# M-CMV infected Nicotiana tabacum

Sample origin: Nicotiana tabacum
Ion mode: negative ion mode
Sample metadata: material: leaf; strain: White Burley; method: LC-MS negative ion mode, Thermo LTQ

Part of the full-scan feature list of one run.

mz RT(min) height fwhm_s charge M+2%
803.7 0.65 7.6e3 3 - -
401.8 0.65 7.5e3 2 - -
123.9 0.66 5.8e5 3 - -
260.9 0.66 4.1e4 3 - -
108.0 0.66 2.0e4 3 - -
360.7 0.66 1.9e4 3 - -
246.1 0.66 9.7e3 3 - -
398.7 0.66 8.1e3 3 - -
244.9 0.66 7.7e3 5 - -
287.0 0.67 3.1e4 1 1 10
323.9 0.67 1.1e4 2 - -
385.9 0.67 1.1e4 2 - -
486.8 0.67 8.3e3 3 - -
386.9 0.67 8.1e3 1 - -
249.1 0.67 1.3e5 2 1 -
286.0 0.67 5.0e4 3 - -
145.1 0.67 4.8e4 3 - -
268.0 0.67 2.3e4 3 - -
248.1 0.67 2.2e4 3 - -
332.1 0.67 2.0e4 4 - -
285.3 0.67 1.7e4 2 - -
118.1 0.67 1.7e4 3 - -
511.0 0.67 1.5e4 1 1 29
449.0 0.67 1.3e4 2 1 -
636.2 0.67 1.2e4 2 - -
370.1 0.67 1.2e4 2 - -
305.1 0.67 1.0e4 3 - -
556.9 0.67 9.3e3 2 - -
270.1 0.67 9.2e3 2 - -
509.9 0.67 8.7e3 4 - -
104.1 0.67 8.2e3 6 - -
325.1 0.67 7.5e3 4 - -
381.3 0.67 7.5e3 3 - -
186.1 0.68 7.0e5 2 1 3
185.3 0.68 2.0e5 2 - -
373.2 0.68 1.4e5 2 1 7
411.1 0.68 8.7e4 2 1 13
97.0 0.68 8.0e4 6 - -
372.3 0.68 4.3e4 2 - -
404.0 0.68 3.0e4 3 1 16
